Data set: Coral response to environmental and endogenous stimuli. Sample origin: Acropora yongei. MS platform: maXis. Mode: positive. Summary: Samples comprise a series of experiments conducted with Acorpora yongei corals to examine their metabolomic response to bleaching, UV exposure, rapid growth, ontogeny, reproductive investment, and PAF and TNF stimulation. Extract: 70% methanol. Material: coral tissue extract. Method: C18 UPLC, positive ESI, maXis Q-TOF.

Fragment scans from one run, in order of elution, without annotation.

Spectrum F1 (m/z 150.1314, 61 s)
93.068 10
106.070 10
108.080 10
109.049 12
116.930 19
120.082 12
122.091 11
134.098 58
135.104 100
150.128 27

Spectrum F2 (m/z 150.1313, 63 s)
90.901 8
106.060 7
119.076 8
120.080 34
122.033 7
134.096 68
135.104 100
136.105 11
136.121 9
150.128 15

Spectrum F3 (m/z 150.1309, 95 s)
107.083 12
120.082 34
125.980 11
133.087 11
134.097 100
135.104 85
136.109 23
141.954 12
148.109 11
150.128 40

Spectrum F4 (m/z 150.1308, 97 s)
93.060 9
94.061 9
106.065 15
117.070 15
120.080 16
132.908 11
134.097 37
135.105 100
136.108 17
137.112 12

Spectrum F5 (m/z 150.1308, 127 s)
104.010 11
106.066 12
107.075 11
118.066 11
119.076 12
120.081 37
134.096 60
134.131 12
135.104 100
136.106 24

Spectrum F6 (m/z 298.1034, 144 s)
119.034 21
127.991 19
136.061 100
137.059 20
160.991 19
185.898 22
218.877 19
220.893 19
233.941 18
278.898 20

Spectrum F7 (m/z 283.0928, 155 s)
119.035 21
127.974 12
129.102 13
136.061 100
137.066 20
145.973 15
170.959 16
204.922 16
243.094 13
250.945 15

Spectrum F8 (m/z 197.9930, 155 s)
115.065 17
116.930 18
120.951 17
122.948 16
134.940 15
138.952 100
140.960 32
156.962 65
158.972 83
174.972 19

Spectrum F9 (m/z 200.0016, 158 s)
138.951 41
140.961 30
156.962 100
158.970 76
163.031 20
174.972 22
175.040 21
175.976 20
176.981 54
196.905 19

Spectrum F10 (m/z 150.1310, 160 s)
92.897 9
108.081 9
120.082 19
123.099 14
124.015 12
134.098 82
135.103 100
136.107 17
136.867 9
150.127 22

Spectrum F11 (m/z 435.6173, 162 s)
112.051 64
136.061 100
152.057 85
161.060 23
192.076 42
206.125 21
216.087 44
232.086 27
321.926 19
332.076 59

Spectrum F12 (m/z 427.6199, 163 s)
112.051 44
136.062 100
167.062 10
192.071 17
216.086 23
244.097 10
250.188 13
322.884 10
332.179 10
401.239 10

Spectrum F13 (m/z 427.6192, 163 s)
112.051 62
117.063 20
136.062 100
179.078 24
212.094 21
216.091 66
329.194 21
332.075 28
379.012 20
383.664 20

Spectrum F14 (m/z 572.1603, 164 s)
112.049 13
146.067 13
152.057 100
153.042 13
153.060 22
207.079 14
282.082 14
332.078 13
368.020 13
528.210 12

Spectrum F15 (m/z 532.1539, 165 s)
112.050 100
112.984 16
136.063 17
161.057 14
198.083 13
213.087 18
278.082 16
309.081 13
366.651 17
439.232 13

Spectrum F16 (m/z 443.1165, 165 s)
129.106 19
133.105 19
136.062 100
152.057 68
161.061 19
216.092 31
256.173 18
257.143 18
377.708 18
441.232 21

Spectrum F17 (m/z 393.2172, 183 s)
112.085 88
168.005 83
171.086 84
185.101 81
198.912 96
269.922 92
272.929 100
273.149 83
339.228 81
353.696 85

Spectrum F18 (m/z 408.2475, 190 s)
166.038 49
243.137 100
291.804 57
342.200 56
350.720 59
360.175 50
360.715 51
367.673 52
400.223 52
400.685 50

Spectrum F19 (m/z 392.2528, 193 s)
172.095 85
175.118 66
298.199 65
314.203 91
314.701 100
326.711 70
334.712 70
335.208 90
335.708 91
343.716 94

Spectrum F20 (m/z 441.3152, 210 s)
116.071 40
129.105 9
185.165 100
186.170 24
191.079 7
213.159 71
214.167 14
229.153 22
279.119 11
311.177 10

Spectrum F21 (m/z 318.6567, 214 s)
110.072 25
120.081 100
121.088 11
146.115 12
153.093 10
156.075 49
159.094 26
168.090 10
191.103 10
271.176 10

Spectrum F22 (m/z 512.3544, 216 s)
116.069 31
143.117 36
171.113 100
172.119 19
199.183 14
213.159 13
229.157 23
239.175 31
284.197 73
285.201 16

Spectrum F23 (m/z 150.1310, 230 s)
104.052 7
118.066 7
120.080 43
122.101 7
132.084 6
134.097 82
135.105 100
136.110 32
138.095 7
150.127 25

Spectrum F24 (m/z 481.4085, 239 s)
140.144 100
207.101 16
225.125 17
249.012 16
310.177 15
312.892 21
342.268 30
352.810 22
367.177 19
481.402 88

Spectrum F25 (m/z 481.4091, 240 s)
136.981 15
140.145 60
185.015 15
201.006 17
223.093 16
281.100 15
289.965 16
342.267 19
365.197 14
481.405 100

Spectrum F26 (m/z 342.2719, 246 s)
95.088 12
121.097 8
123.088 8
123.116 100
129.065 9
139.113 16
140.145 31
156.145 10
157.096 10
217.957 9

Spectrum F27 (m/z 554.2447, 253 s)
111.044 13
137.061 17
152.059 16
204.105 13
239.154 14
249.187 20
277.178 100
278.183 20
351.219 43
510.837 16

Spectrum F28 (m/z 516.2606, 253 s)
151.083 75
197.080 73
201.944 73
202.069 75
209.073 81
249.141 85
271.058 80
383.205 100
437.091 73
472.261 81

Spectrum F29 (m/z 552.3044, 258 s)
130.049 24
137.060 46
184.075 100
227.071 22
231.176 22
251.145 25
277.184 41
278.189 34
332.043 30
351.221 37

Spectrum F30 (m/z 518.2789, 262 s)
97.063 58
97.084 62
128.041 57
141.050 64
175.121 58
202.063 78
247.129 79
351.149 57
356.953 63
474.284 100

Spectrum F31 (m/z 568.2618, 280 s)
135.118 18
137.060 20
231.178 25
249.184 18
277.181 100
278.185 44
337.113 13
351.215 75
352.219 15
383.240 23

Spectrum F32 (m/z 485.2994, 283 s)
297.180 27
337.252 56
363.116 28
412.285 100
413.288 42
421.705 27
430.294 73
431.296 57
448.307 30
470.290 37

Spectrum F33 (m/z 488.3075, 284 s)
123.046 71
140.116 67
219.102 63
220.078 76
228.070 71
314.910 61
322.863 84
333.149 77
353.858 66
470.298 100

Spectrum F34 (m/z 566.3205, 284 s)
184.073 96
185.083 20
249.185 27
277.179 100
278.183 26
335.143 20
351.214 43
384.831 19
437.478 18
460.018 20

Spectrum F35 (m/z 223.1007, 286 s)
109.101 17
111.988 19
121.028 17
122.951 24
149.022 100
150.027 40
153.039 15
158.968 17
164.013 15
195.100 17

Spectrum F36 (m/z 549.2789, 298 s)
99.075 93
113.058 79
175.029 85
213.162 80
231.127 100
243.177 80
300.161 86
340.248 96
437.140 90
467.113 80

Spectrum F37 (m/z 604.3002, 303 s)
97.031 21
133.101 21
155.104 26
169.059 20
184.075 100
185.074 22
201.040 22
203.054 21
252.131 21
509.749 21

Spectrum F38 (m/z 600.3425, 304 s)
178.126 13
184.073 100
185.076 15
204.096 14
236.132 14
243.171 14
264.163 17
351.208 18
428.900 13
436.197 13

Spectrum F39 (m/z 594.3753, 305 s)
104.107 47
121.105 27
137.061 46
209.140 30
237.151 31
302.978 29
305.215 100
379.246 31
422.666 28
423.067 28

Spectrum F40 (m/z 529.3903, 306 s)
123.040 22
123.118 42
140.143 68
156.142 23
181.083 24
197.076 21
342.260 64
482.381 78
483.391 24
529.384 100

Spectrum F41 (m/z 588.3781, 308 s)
155.088 17
184.073 100
240.988 19
243.131 17
335.185 19
347.177 17
388.298 22
405.299 43
409.799 19
503.050 18

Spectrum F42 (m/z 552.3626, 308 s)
104.106 54
132.099 26
184.070 18
223.135 12
306.158 14
366.350 13
389.377 15
534.340 100
535.345 27
536.348 19

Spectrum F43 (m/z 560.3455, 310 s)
105.111 34
111.076 18
125.000 21
139.105 25
184.074 100
347.248 20
360.882 18
404.283 19
418.866 18
540.307 32

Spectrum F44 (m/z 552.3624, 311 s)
104.106 100
132.100 72
178.109 32
184.074 44
337.159 41
351.071 34
359.262 30
361.226 33
534.338 49
536.356 50

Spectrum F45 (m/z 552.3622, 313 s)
104.107 90
201.122 21
277.108 20
279.157 20
335.129 20
435.371 23
534.338 29
535.344 33
550.343 45
552.360 100

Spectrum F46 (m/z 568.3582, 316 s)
132.106 19
157.071 18
203.020 18
266.136 18
295.145 18
353.180 19
437.998 18
442.241 100
443.248 32
450.215 18

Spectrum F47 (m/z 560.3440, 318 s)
107.087 17
123.042 17
184.073 100
185.150 21
295.148 18
376.193 18
384.397 17
415.353 22
467.122 18
546.245 18

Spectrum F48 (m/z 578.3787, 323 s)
104.108 34
132.101 32
176.091 14
184.071 32
306.158 19
560.357 100
561.352 18
562.358 19
576.356 13
578.370 93

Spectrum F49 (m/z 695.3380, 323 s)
123.080 64
187.089 79
203.106 67
273.182 100
329.068 65
379.947 79
420.848 65
533.291 70
600.168 81
635.253 75

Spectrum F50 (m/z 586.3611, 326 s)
104.105 15
173.139 12
184.074 100
185.080 18
189.127 9
217.118 9
258.110 10
385.263 10
568.323 12
569.339 11

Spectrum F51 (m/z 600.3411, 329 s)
98.105 23
119.089 17
184.075 100
185.072 19
321.167 18
351.197 17
395.999 20
407.249 20
474.223 19
545.232 19

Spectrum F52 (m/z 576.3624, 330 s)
104.106 100
132.101 49
140.151 28
183.979 25
184.075 66
252.141 28
277.143 31
308.155 26
377.217 25
560.364 29

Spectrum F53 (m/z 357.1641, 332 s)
112.991 47
130.997 40
156.035 33
180.148 31
191.037 49
228.056 58
293.054 100
298.065 31
311.064 85
315.162 57

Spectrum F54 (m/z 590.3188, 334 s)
104.108 39
184.073 98
331.258 20
387.288 100
388.295 39
405.299 35
418.296 25
503.276 26
570.346 21
588.365 26

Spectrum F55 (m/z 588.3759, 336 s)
104.107 14
183.116 9
184.074 100
211.156 10
259.160 8
387.286 32
388.290 11
405.293 12
406.350 8
588.369 11

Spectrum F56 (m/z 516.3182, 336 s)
98.988 14
104.108 50
122.039 16
153.051 13
184.073 100
199.033 13
276.203 13
333.238 20
402.827 14
413.437 14

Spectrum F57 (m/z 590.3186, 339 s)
139.112 26
171.116 30
173.020 42
184.076 100
217.159 35
295.244 26
313.255 27
387.287 45
403.281 31
404.276 30

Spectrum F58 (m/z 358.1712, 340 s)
147.030 45
156.037 67
158.996 23
191.037 24
210.045 28
219.059 28
228.058 40
237.061 24
277.139 100
293.051 57

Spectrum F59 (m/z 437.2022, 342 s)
124.046 14
190.010 15
207.067 14
226.133 16
267.118 14
318.892 14
336.883 15
389.220 16
435.268 18
437.196 100

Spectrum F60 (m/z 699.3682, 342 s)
129.054 48
155.132 44
177.131 46
351.175 41
358.176 45
403.207 42
533.272 100
549.740 46
571.266 42
578.213 45
